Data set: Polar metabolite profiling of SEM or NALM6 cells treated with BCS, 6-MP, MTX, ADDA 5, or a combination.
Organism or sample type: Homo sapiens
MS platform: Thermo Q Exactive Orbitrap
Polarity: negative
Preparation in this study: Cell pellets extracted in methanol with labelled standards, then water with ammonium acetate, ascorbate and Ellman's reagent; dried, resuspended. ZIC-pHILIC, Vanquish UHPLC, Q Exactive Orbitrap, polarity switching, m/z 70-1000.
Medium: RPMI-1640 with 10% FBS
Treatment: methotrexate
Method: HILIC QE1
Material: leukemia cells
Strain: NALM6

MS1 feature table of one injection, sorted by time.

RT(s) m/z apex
432 337.041 3.5e6
432 249.062 3.3e6
432 309.064 2.8e6
432 250.985 2.5e6
432 333.028 2.2e6
432 362.042 2.2e6
432 111.009 2.1e6
432 281.052 2.1e6
432 226.997 2.1e6
432 313.018 1.9e6
432 75.009 1.9e6
432 259.985 1.6e6
432 305.016 1.6e6
432 381.049 1.5e6
432 247.046 1.5e6
432 350.042 1.5e6
432 277.057 1.4e6
432 261.062 1.4e6
432 331.029 1.3e6
432 305.033 1.3e6
432 353.054 1.3e6
432 230.067 1.2e6
432 350.975 1.1e6
432 259.978 1.1e6
432 321.047 1.1e6
432 255.233 1.1e6
432 229.977 1.1e6
432 322.047 9.9e5
432 263.059 9.8e5
432 303.035 9.4e5
432 316.036 8.7e5
432 276.988 8.5e5
432 231.051 8.3e5
432 382.966 8.1e5
432 302.053 7.9e5
432 426.938 7.8e5
432 288.042 7.5e5
432 293.051 7.4e5
432 229.987 7.1e5
432 169.008 7.0e5
432 466.085 6.6e5
432 349.023 6.6e5
432 273.073 6.4e5
432 263.041 5.8e5
432 245.031 5.5e5
432 275.041 5.5e5
432 310.998 5.4e5
432 275.014 4.9e5
432 449.106 4.6e5
432 375.999 4.5e5
432 232.047 4.1e5
432 226.013 4.0e5
432 350.054 3.9e5
435 274.057 4.4e5
437 306.986 6.6e6
437 182.010 5.2e6
437 103.004 5.0e6
437 138.020 3.9e6
437 337.042 3.1e6
437 279.053 2.7e6
437 299.022 2.4e6
437 88.004 2.0e6
437 94.981 1.7e6
437 133.014 1.5e6
437 138.986 1.4e6
437 344.031 1.3e6
437 152.989 1.2e6
437 316.068 1.1e6
437 164.028 1.1e6
437 142.015 1.0e6
437 141.020 9.7e5
437 262.057 9.2e5
437 202.036 8.9e5
437 138.002 8.8e5
437 170.010 8.2e5
437 126.020 7.2e5
437 298.026 7.0e5
437 367.033 6.7e5
437 321.066 6.4e5
437 153.031 6.4e5
437 332.031 5.9e5
437 174.041 5.7e5
437 199.991 5.4e5
437 260.993 5.3e5
437 232.046 5.2e5
437 152.035 4.6e5
437 189.021 4.3e5
437 198.004 4.3e5
437 248.078 4.2e5
437 355.052 4.0e5
438 351.038 4.8e6
438 245.030 1.0e6
438 168.030 8.7e5
438 210.983 7.9e5
438 273.026 5.4e5
438 151.994 5.4e5
438 397.043 5.4e5
438 289.021 5.2e5
440 451.054 7.7e5
440 481.065 5.3e5
440 380.065 4.6e5
441 71.014 4.5e6
441 145.022 4.3e6
441 145.006 1.9e6
441 145.062 1.9e6
441 309.047 1.8e6
441 202.973 1.4e6
441 145.003 1.4e6
441 281.052 8.5e5
441 204.970 7.1e5
441 275.041 6.9e5
441 232.047 5.9e5
441 185.004 5.1e5
441 172.025 4.5e5
441 337.014 4.5e5
441 245.972 4.4e5
441 409.099 4.0e5
443 99.009 5.7e6
443 106.996 1.5e6
445 322.981 5.1e5
445 91.728 4.6e5
446 345.027 6.1e6
446 379.033 5.9e6
446 226.997 5.2e6
446 208.986 3.5e6
446 145.060 3.2e6
446 390.037 2.8e6
446 292.073 2.8e6
446 144.967 2.3e6
446 383.047 2.1e6
446 145.033 1.9e6
446 344.031 1.8e6
446 378.037 1.6e6
446 305.016 1.5e6
446 283.987 1.5e6
446 222.992 1.4e6
446 409.044 1.3e6
446 247.046 1.3e6
446 144.999 1.2e6
446 402.118 1.2e6
446 140.983 1.2e6
446 323.063 1.1e6
446 231.051 1.1e6
446 361.023 1.1e6
446 152.996 1.1e6
446 235.046 1.0e6
446 298.026 1.0e6
446 353.054 9.4e5
446 249.026 9.0e5
446 315.017 8.8e5
446 269.879 8.4e5
446 226.013 8.3e5
446 308.982 8.1e5
446 366.058 8.1e5
446 307.031 8.0e5
446 439.149 7.6e5
446 308.099 7.5e5
446 331.073 6.5e5
446 396.971 6.3e5
446 405.069 6.3e5
446 144.985 5.8e5
446 406.044 5.1e5
446 360.026 4.8e5
446 109.041 4.6e5
446 355.053 4.4e5
446 305.052 4.4e5
446 423.006 4.3e5
446 465.070 4.2e5
446 275.014 3.9e5
446 271.877 3.8e5
450 337.042 4.0e6
450 145.023 3.5e6
453 96.970 5.5e6
453 88.988 1.9e6
453 101.025 1.8e6
453 118.051 1.8e6
453 89.025 1.3e6
453 160.025 6.1e5
453 154.993 4.2e5
454 311.063 6.8e6
454 214.997 6.4e6
454 292.073 5.9e6
454 231.062 5.8e6
454 335.043 5.6e6
454 195.811 5.5e6
454 364.058 5.0e6
454 363.038 4.8e6
454 162.839 4.5e6
454 383.047 4.4e6
454 160.842 4.4e6
454 208.986 4.1e6
454 337.059 4.0e6
454 213.982 4.0e6
454 199.805 3.8e6
454 183.007 3.5e6
454 127.004 3.4e6
454 169.992 3.2e6
454 116.007 2.9e6
454 125.024 2.8e6
454 190.036 2.7e6
454 158.993 2.7e6
454 231.051 2.6e6
454 309.064 2.6e6
454 145.061 2.4e6
454 305.016 2.3e6
454 307.048 2.3e6
454 365.993 2.2e6
454 195.051 2.1e6
454 379.034 2.1e6
454 215.033 2.1e6
454 215.056 2.1e6
454 319.048 2.1e6
454 320.063 2.0e6
454 117.019 1.8e6
454 229.977 1.8e6
454 245.972 1.8e6
454 257.982 1.8e6
454 247.046 1.6e6
454 155.035 1.6e6
454 426.938 1.6e6
454 309.047 1.5e6
454 196.986 1.5e6
454 112.988 1.5e6
454 341.975 1.5e6
454 283.988 1.4e6
454 249.062 1.4e6
454 139.985 1.4e6
454 586.992 1.4e6
454 351.038 1.3e6
454 334.047 1.3e6
454 279.053 1.3e6
454 323.063 1.3e6
454 276.987 1.3e6
454 269.879 1.3e6
454 226.013 1.2e6
454 210.983 1.2e6
454 277.057 1.2e6
454 305.052 1.2e6
454 362.042 1.1e6
454 152.996 1.0e6
454 506.982 9.5e5
454 123.062 9.1e5
454 217.030 8.9e5
454 260.993 8.9e5
454 286.003 8.8e5
454 336.063 8.7e5
454 222.992 8.7e5
454 130.051 8.5e5
454 275.041 8.4e5
454 281.052 8.3e5
454 166.015 8.1e5
454 259.985 8.1e5
454 306.053 7.7e5
454 362.993 7.5e5
454 371.047 7.5e5
454 85.004 7.0e5
454 348.058 7.0e5
454 410.960 6.9e5
454 308.068 6.8e5
454 134.046 6.5e5
454 139.999 6.4e5
454 274.057 6.3e5
454 235.046 6.2e5
454 234.062 6.2e5
454 273.026 6.0e5
454 164.028 5.9e5
454 378.037 5.7e5
454 237.062 5.5e5
454 174.041 5.5e5
454 271.877 5.5e5
454 172.025 5.2e5
454 183.013 5.2e5
454 289.021 5.1e5
454 323.043 5.1e5
454 272.041 5.1e5
454 148.033 4.9e5
454 232.047 4.8e5
454 325.042 4.8e5
454 275.014 4.7e5
454 349.023 4.6e5
454 350.042 4.5e5
454 153.031 4.4e5
454 405.068 4.3e5
454 139.015 4.2e5
454 244.023 4.2e5
454 380.065 4.2e5
454 293.052 4.2e5
454 244.047 4.1e5
454 233.031 4.1e5
454 317.033 3.9e5
454 477.070 3.9e5
454 83.025 3.8e5
454 153.019 3.8e5
454 319.032 3.8e5
456 141.031 1.8e6
458 338.078 4.5e6
458 562.954 1.1e6
458 273.073 7.7e5
458 484.020 6.4e5
458 422.144 6.1e5
458 391.089 5.4e5
458 222.999 5.3e5
458 262.057 4.6e5
458 230.067 4.6e5
458 357.068 4.5e5
458 451.091 4.5e5
458 295.067 4.1e5
458 382.080 4.1e5
462 201.052 5.2e6
462 163.025 3.2e6
462 180.991 3.2e6
462 182.988 1.0e6
464 226.997 6.5e6
464 183.007 2.4e6
464 307.031 7.8e5
464 185.004 6.7e5
464 152.996 5.9e5
467 144.007 2.0e6
469 226.997 6.5e6
469 343.042 6.2e6
469 371.020 6.1e6
469 265.057 5.9e6
469 353.054 3.0e6
469 255.993 2.0e6
469 307.048 1.2e6
469 439.091 1.1e6
469 271.058 7.6e5
469 352.058 7.3e5
469 351.038 7.0e5
469 133.041 6.5e5
469 402.014 5.1e5
469 198.004 5.1e5
469 275.014 4.8e5
469 230.067 4.4e5
469 465.070 4.2e5
469 382.081 4.0e5
469 321.081 3.8e5
470 276.073 8.4e5
470 128.035 6.9e6
470 168.013 6.6e6
470 257.982 6.1e6
470 105.019 5.8e6
470 306.986 5.5e6
470 182.010 4.6e6
470 154.015 3.3e6
470 435.079 2.9e6
470 198.990 2.7e6
470 89.025 2.4e6
470 320.063 2.4e6
470 88.988 2.0e6
470 149.036 1.9e6
470 137.036 1.8e6
470 199.983 1.7e6
470 346.057 1.7e6
470 88.004 1.6e6
470 383.065 1.5e6
470 133.014 1.5e6
470 366.971 1.4e6
470 88.040 1.4e6
470 215.033 1.3e6
470 291.073 1.3e6
470 266.089 1.1e6
470 123.009 1.1e6
470 85.004 1.0e6
470 364.992 1.0e6
470 122.025 9.3e5
470 142.015 8.8e5
470 130.051 8.6e5
470 166.014 7.9e5
470 170.010 7.6e5
470 110.991 7.4e5
470 136.033 7.0e5
470 83.025 6.5e5
470 287.042 6.3e5
470 259.978 6.0e5
470 280.029 5.9e5
470 334.078 5.7e5
470 172.025 5.7e5
470 153.031 5.6e5
470 86.025 5.5e5
470 419.065 4.9e5
470 377.073 4.6e5
470 229.987 4.4e5
470 193.036 4.2e5
470 191.037 4.1e5
470 407.084 4.1e5
470 185.987 4.1e5
470 431.077 4.0e5
470 129.031 4.0e5
470 362.994 3.8e5
472 130.015 1.5e6
474 383.986 4.1e6
474 662.104 4.0e6
474 245.031 3.9e6
474 540.055 3.0e6
474 331.073 2.2e6
474 335.063 2.0e6
474 335.017 1.7e6
474 166.999 1.2e6
474 698.080 1.1e6
